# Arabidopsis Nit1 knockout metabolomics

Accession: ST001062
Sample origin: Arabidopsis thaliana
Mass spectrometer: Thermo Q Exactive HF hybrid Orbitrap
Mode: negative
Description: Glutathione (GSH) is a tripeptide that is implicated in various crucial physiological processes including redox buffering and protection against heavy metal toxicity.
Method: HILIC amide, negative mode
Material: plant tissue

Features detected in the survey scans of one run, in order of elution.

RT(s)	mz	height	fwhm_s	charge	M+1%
342	306.9623	2.4e6	3	1	6
342	100.9324	6.3e5	4	-	-
342	241.8987	2.6e5	3	-	-
343	99.0076	1.4e6	3	-	-
343	187.8603	7.9e5	2	-	-
343	189.8574	4.9e5	2	-	-
343	214.8795	4.6e5	2	-	-
343	160.8411	3.2e5	2	-	-
343	162.8381	3.1e5	2	-	-
343	274.1121	3.6e5	2	-	-
343	134.8935	3.6e5	5	-	-
344	756.4837	2.5e5	3	-	-
344	422.4253	4.7e5	4	-	-
344	417.6861	4.4e5	4	-	-
345	194.9269	1.0e6	4	-	-
345	95.9513	9.2e5	3	-	-
345	320.9590	9.1e5	4	-	-
345	452.0191	8.7e5	3	-	-
345	105.2620	8.1e5	3	-	-
345	105.5103	7.9e5	3	-	-
345	74.9886	7.6e5	3	-	-
345	241.0022	7.5e5	4	-	-
345	98.9546	6.2e5	3	-	-
345	74.9900	4.6e5	3	-	-
345	257.9936	4.3e5	3	-	-
345	105.2643	4.0e5	3	-	-
345	421.2071	3.9e5	3	-	-
345	422.1991	3.0e5	2	-	-
345	488.0335	2.6e5	5	-	-
345	454.0155	2.5e5	3	-	-
345	424.0377	2.4e6	3	1	17
345	518.0130	9.9e5	3	1	17
345	223.0282	8.8e5	3	-	-
345	95.9493	5.3e5	3	-	-
345	409.7241	5.0e5	4	-	-
345	430.7639	4.9e5	4	-	-
345	105.5125	4.6e5	3	-	-
345	207.0505	4.2e5	5	-	-
345	259.0129	2.7e5	3	-	-
345	421.8812	2.6e5	3	-	-
345	178.0357	1.5e6	4	-	-
345	197.8073	3.4e5	2	-	-
345	71.0125	2.9e5	2	-	-
345	195.8104	2.8e5	2	-	-
346	100.9324	8.2e5	4	-	-
346	187.8604	5.3e5	2	-	-
346	189.8573	2.9e5	2	-	-
346	656.1478	4.3e5	2	-	-
347	623.1627	2.9e6	3	1	28
347	686.1581	5.3e5	3	1	31
347	593.1522	4.6e5	4	-	-
347	236.0046	3.4e6	10	-	-
347	175.0240	4.7e5	9	-	-
347	135.0110	3.3e5	4	-	-
347	63.5035	2.6e5	11	-	-
348	833.5199	2.6e6	2	1	46
348	96.9589	1.4e6	3	-	-
348	100.9324	7.2e5	5	-	-
348	147.0653	4.9e5	2	1	4
348	85.0282	4.5e5	3	-	-
348	195.0289	3.8e5	5	1	6
348	181.0170	2.7e5	10	-	-
348	831.5049	2.1e6	3	1	46
348	371.1349	1.1e6	3	1	18
348	429.1769	3.8e5	3	1	20
349	133.0495	8.7e5	4	1	7
349	142.0247	2.8e5	4	-	-
349	203.0126	3.2e5	3	-	-
350	431.1196	2.7e6	3	1	18
350	385.1143	2.1e6	3	1	20
350	487.1250	1.4e6	3	1	33
350	111.0076	1.2e6	8	1	7
350	132.8667	5.1e5	3	-	-
350	448.1100	5.1e5	3	1	18
350	175.0604	4.5e5	7	1	5
350	221.1179	4.1e5	3	1	15
350	94.9795	4.1e5	1	-	-
350	629.2627	3.2e5	2	1	31
350	325.0779	2.7e5	9	1	17
350	473.2030	2.4e5	3	1	27
350	498.1622	2.3e6	3	1	26
350	544.1678	2.1e6	3	1	27
350	561.1580	1.1e6	3	1	27
350	272.0890	4.1e5	3	-	-
350	534.1390	3.6e5	3	-	-
351	89.0231	5.9e5	5	-	-
351	94.9796	1.3e6	2	-	-
351	133.0131	9.6e5	2	-	-
351	286.0569	3.0e5	3	-	-
352	223.0245	3.2e6	9	1	11
352	99.0075	2.4e6	8	1	4
352	129.0182	2.3e6	12	1	6
352	365.1243	1.7e6	6	1	21
352	185.0309	1.4e6	9	1	6
352	228.0372	1.0e6	9	-	-
352	112.9868	1.0e6	11	1	5
352	179.0554	9.7e5	10	1	7
352	287.0081	8.1e5	3	1	10
352	310.0934	7.1e5	3	1	17
352	132.8667	7.1e5	4	-	-
352	145.0132	5.9e5	10	-	-
352	85.0282	5.3e5	6	1	4
352	633.0980	4.3e5	2	1	41
352	197.8074	3.7e5	3	-	-
352	112.9844	3.6e5	11	1	15
352	347.0258	3.5e5	8	-	-
352	237.0250	3.4e5	12	-	-
352	146.9649	3.1e5	4	-	-
352	161.0446	3.1e5	13	-	-
352	208.9854	3.0e5	9	-	-
352	174.0117	2.8e5	9	1	19
352	195.8103	2.8e5	3	-	-
352	225.0611	2.6e5	6	-	-
352	237.0081	2.6e5	10	1	26
352	197.0661	2.3e6	5	1	8
352	91.0025	1.6e6	4	-	-
352	94.9796	8.9e5	2	-	-
352	187.8604	5.2e5	4	-	-
352	214.8796	4.9e5	4	-	-
352	535.1461	4.3e5	4	1	21
352	492.1042	3.7e5	2	-	-
352	189.8574	3.4e5	4	-	-
352	113.0232	2.8e5	7	-	-
352	214.0564	2.8e5	6	-	-
353	116.9273	3.1e5	12	-	-
353	460.1322	2.6e6	3	1	20
354	191.0191	2.0e6	12	1	8
354	374.0586	1.9e6	5	1	13
354	133.0131	8.0e5	9	1	6
354	133.0495	7.9e5	5	-	-
354	89.0231	6.7e5	7	-	-
354	101.0232	5.7e5	10	-	-
354	134.8639	4.9e5	9	-	-
354	215.0324	3.7e5	7	-	-
354	197.0564	3.1e5	3	-	-
354	369.0830	2.9e5	5	-	-
354	113.0232	2.9e5	5	-	-
354	517.1564	2.7e5	4	1	29
354	325.1142	2.4e5	10	-	-
354	115.0024	4.5e5	5	-	-
354	100.0028	2.8e5	11	-	-
354	406.0309	5.5e5	3	-	-
354	242.0516	4.5e5	9	-	-
354	147.0289	2.9e5	12	-	-
355	91.0024	1.8e6	11	1	3
355	99.0076	1.6e6	2	-	-
355	656.1481	1.1e6	3	1	34
355	65.9061	5.9e5	2	-	-
355	451.1461	5.1e5	4	1	25
355	223.0970	4.4e5	3	-	-
355	85.0282	4.2e5	3	-	-
355	120.9953	3.7e5	5	-	-
355	289.0565	3.5e5	10	-	-
355	184.0066	8.0e5	2	-	-
355	121.0283	6.4e5	2	-	-
355	533.1667	5.5e5	3	1	23
355	376.0346	4.6e5	2	-	-
355	140.0165	2.7e5	2	-	-
356	148.0064	3.0e5	5	-	-
356	396.1696	2.5e5	2	-	-
357	701.1347	3.9e5	2	-	-
357	237.0401	2.7e5	5	-	-
357	403.0522	2.6e5	2	-	-
357	371.1352	5.4e5	3	-	-
357	207.0295	4.5e5	2	-	-
357	337.1505	4.4e5	3	-	-
357	75.4632	3.1e5	4	-	-
357	717.1095	3.1e5	2	-	-
357	75.5733	2.7e5	5	-	-
357	135.0440	2.6e5	7	-	-
359	84.7677	3.4e6	6	-	-
359	115.0023	2.6e6	5	1	5
359	71.0125	2.3e6	7	-	-
359	164.0469	1.9e6	5	1	11
359	84.7693	1.8e6	6	-	-
359	208.0372	1.7e6	6	1	15
359	121.0283	1.6e6	5	-	-
359	98.9546	1.4e6	4	-	-
359	557.0217	1.3e6	2	-	-
359	119.2659	1.2e6	2	-	-
359	259.0130	1.2e6	2	-	-
359	817.1454	1.1e6	2	1	44
359	75.4618	8.2e5	5	-	-
359	563.1020	7.9e5	2	-	-
359	315.0113	6.2e5	2	-	-
359	85.0185	6.0e5	6	-	-
359	119.2687	5.7e5	2	-	-
359	283.0859	5.3e5	6	-	-
359	163.0391	4.9e5	5	-	-
359	575.0329	4.8e5	2	-	-
359	179.0706	4.6e5	6	-	-
359	71.0114	4.3e5	6	-	-
359	317.9961	4.0e5	2	-	-
359	98.9631	2.8e5	2	-	-
359	346.8240	2.4e5	4	-	-
360	144.9082	3.4e6	2	-	-
360	241.0022	2.6e6	3	-	-
360	321.0618	1.7e6	7	1	18
360	193.0135	6.7e5	6	-	-
360	320.9592	6.6e5	2	-	-
360	80.9638	6.2e5	1	-	-
360	225.8651	5.8e5	2	-	-
360	146.9041	5.1e5	2	-	-
360	337.3648	4.0e5	5	-	-
360	346.8281	3.6e5	3	-	-
360	85.0202	3.3e5	6	-	-
360	438.9976	2.1e6	5	1	21
360	379.9423	9.2e5	3	-	-
360	176.9161	8.4e5	4	-	-
360	787.1345	8.4e5	3	-	-
360	196.9227	8.3e5	4	-	-
360	285.0009	5.8e5	2	-	-
360	310.0932	3.8e5	3	-	-
360	95.9512	3.7e5	4	-	-
360	465.0645	3.3e5	3	-	-
360	545.0220	7.7e5	3	-	-
361	527.0107	2.7e6	3	1	19
361	111.7632	1.9e6	3	-	-
361	111.7657	1.0e6	3	-	-
361	895.1170	6.2e5	3	-	-
361	815.1591	4.3e5	2	-	-
361	112.0142	3.3e5	3	-	-
361	372.0428	7.7e5	2	-	-
361	205.0436	5.3e5	3	-	-
361	223.0030	4.6e5	9	-	-
362	101.5074	4.8e5	2	-	-
362	101.5095	2.4e5	2	-	-
363	128.0342	4.2e6	22	-	-
363	293.0703	7.1e5	13	-	-
363	231.9314	6.6e5	8	-	-
363	368.0989	2.4e5	2	-	-
363	111.0075	5.8e5	3	-	-
364	369.0827	1.3e6	6	-	-
364	116.9273	2.5e5	11	-	-
364	439.1612	1.1e6	5	1	27
364	535.1462	3.6e5	3	1	28
364	403.0521	2.8e5	8	-	-
364	701.1347	2.6e5	2	1	31
365	323.0885	1.0e6	2	1	18
365	139.9979	7.0e5	3	-	-
366	111.0076	8.1e5	3	-	-
366	161.0082	3.3e5	5	-	-
367	416.1214	1.2e6	2	1	20
367	361.1143	3.7e5	2	-	-
367	300.0727	4.7e5	3	-	-
367	267.0736	3.9e5	3	-	-
367	179.0376	3.7e5	11	-	-
367	145.0132	3.4e5	10	-	-
367	478.0882	2.6e5	2	-	-
368	659.1235	2.3e6	2	1	28
368	91.0024	1.9e6	9	-	-
368	129.0182	1.5e6	8	1	6
368	418.0851	1.1e6	2	1	17
368	463.0490	7.8e5	2	1	22
368	341.1242	2.6e6	4	1	19
368	111.0076	8.2e5	2	1	7
368	514.1569	5.0e5	2	1	32
368	132.8667	4.2e5	7	-	-
368	99.0075	1.5e6	7	1	5
368	325.0779	3.8e5	6	-	-
368	185.0309	2.9e5	9	-	-
368	424.0503	2.7e5	7	1	17
368	531.1465	2.6e5	2	-	-
369	112.9868	6.1e5	10	-	-
369	173.0083	2.8e6	9	1	7
369	236.0046	2.8e6	9	1	8
369	142.9975	2.0e6	9	-	-
369	175.0240	4.1e5	8	-	-
369	85.0282	3.5e5	9	-	-
369	124.9829	3.4e5	2	-	-
369	228.0371	2.5e5	8	-	-
369	385.1504	2.5e5	2	-	-
370	549.0862	1.5e6	3	1	23
370	495.0754	9.3e5	2	1	21
370	446.1162	8.4e5	3	1	18
370	345.1093	7.1e5	3	1	14
370	273.0255	4.6e5	3	1	13
370	134.8640	2.8e5	11	-	-
370	347.0258	2.7e5	4	1	18
370	500.1568	1.7e6	5	1	29
370	99.0075	1.4e6	4	-	-
370	112.9844	3.5e5	12	-	-
371	111.0076	8.3e5	2	-	-
371	481.1737	5.7e5	3	1	22
371	133.0495	1.0e6	8	-	-
371	236.0562	7.5e5	5	1	16
372	187.8605	4.1e5	2	-	-
372	214.8795	3.0e5	3	-	-
372	189.8573	2.7e5	2	-	-
372	427.0618	1.0e6	3	-	-
373	550.1603	2.5e6	3	1	22
373	223.0246	1.4e6	8	-	-
373	217.0346	1.3e6	3	-	-
373	368.0657	1.2e6	7	-	-
373	357.1194	1.2e6	3	-	-
373	355.1038	4.6e5	4	-	-
373	384.0613	4.6e5	3	-	-
373	375.1156	4.2e5	2	-	-
373	96.5188	3.8e5	8	-	-
373	418.0995	3.5e5	1	-	-
373	262.0368	3.5e5	3	-	-
373	96.5206	3.1e5	3	-	-
373	339.1086	2.9e5	3	-	-
373	293.9745	2.3e6	7	-	-
373	93.9712	9.6e5	3	-	-
374	81.9517	8.2e5	2	-	-
374	390.0862	7.1e5	2	-	-
374	193.3060	2.2e6	3	-	-
374	194.7952	2.1e6	3	-	-
374	535.1323	1.5e6	4	-	-
374	122.9745	1.2e6	4	-	-
374	106.9796	1.0e6	2	-	-
374	80.9637	5.9e5	2	-	-
374	190.7894	2.2e6	3	-	-
374	197.3918	2.2e6	3	-	-
374	533.1453	2.2e6	2	-	-
374	97.2762	1.9e6	3	-	-
374	97.2781	8.0e5	4	-	-
374	191.7967	6.1e5	3	-	-
374	338.0885	3.8e5	3	-	-
375	196.3397	7.9e5	3	-	-
375	197.3963	7.2e5	4	-	-
375	190.7851	7.5e5	4	-	-
375	63.9610	2.6e5	4	-	-
376	374.0765	6.5e5	8	-	-
377	96.5205	3.9e5	2	-	-
377	278.0106	3.5e5	8	-	-
377	374.1124	3.1e6	8	1	10
377	530.0813	5.7e5	2	-	-
377	562.1634	3.5e5	2	-	-
377	376.0740	2.7e5	2	-	-
378	540.1390	1.3e6	2	1	27
378	300.0935	1.1e6	4	-	-
378	365.1238	9.0e5	3	-	-
378	388.0833	7.3e5	8	-	-
378	666.2448	6.5e5	3	-	-
378	224.0640	6.0e5	8	-	-
378	384.0607	5.7e5	3	-	-
378	347.0984	4.3e5	2	-	-
378	237.0975	3.8e5	2	-	-
378	115.0024	3.2e5	9	-	-
378	560.2026	3.0e5	2	-	-
378	100.9323	1.1e6	5	-	-
378	231.9315	8.0e5	8	-	-
378	173.9253	2.9e5	3	-	-
378	71.0125	2.7e5	5	-	-
378	132.8667	4.2e5	10	-	-
378	506.1197	3.8e5	2	-	-
378	404.0870	3.3e5	12	-	-
378	115.9195	2.8e5	13	-	-
379	411.0878	1.8e6	8	1	16
379	427.0614	1.7e6	5	1	12
379	133.0495	1.1e6	3	-	-
379	473.2029	3.4e5	2	-	-
379	187.9412	3.1e5	3	-	-
379	293.0704	3.0e5	7	-	-
379	341.0776	2.8e5	8	-	-
379	523.1607	2.2e6	3	1	24
380	99.0075	7.8e5	5	-	-
380	214.8796	5.0e5	8	-	-
380	693.2194	2.8e5	2	-	-
381	663.2089	3.4e6	2	1	33
381	514.1569	1.7e6	2	1	26
381	531.0998	1.1e6	9	-	-
381	468.1512	7.4e5	2	1	21
381	242.0517	3.8e5	10	-	-
381	361.1144	2.7e5	2	-	-
382	150.0411	1.1e6	2	1	6
382	406.1007	1.0e6	2	1	15
382	601.1578	3.5e5	2	1	33
382	200.0560	2.6e5	9	-	-
383	128.0342	4.0e6	18	-	-
383	666.2451	1.2e6	2	1	34
383	139.9835	7.9e5	2	-	-
383	427.1976	4.3e5	2	1	29
383	473.2031	3.3e5	2	-	-
383	112.9866	3.2e5	6	-	-
383	235.0279	2.8e5	12	1	8
383	532.1030	2.6e5	9	-	-
383	197.8072	2.6e5	3	-	-
383	481.0596	1.7e6	2	1	16
383	812.3202	3.8e5	4	1	52
383	89.0231	3.7e5	9	-	-
383	262.0369	3.4e5	11	-	-
383	179.0554	3.4e5	13	-	-
383	71.0125	3.0e5	3	-	-
383	195.8103	2.5e5	2	-	-
384	353.1092	3.5e5	3	1	16
385	423.0944	2.0e6	5	1	13
385	99.0075	9.5e5	8	-	-
385	617.2626	6.6e5	4	1	38
385	111.0076	4.9e5	8	-	-
385	335.1350	5.2e5	3	1	16
385	71.0125	2.9e5	2	-	-
385	100.0027	2.8e5	9	-	-
385	528.1759	2.6e5	3	1	22
386	228.0372	1.5e6	7	1	6
386	258.0620	4.1e5	3	-	-
386	185.0310	2.8e5	7	-	-
386	330.0468	4.0e6	12	1	13
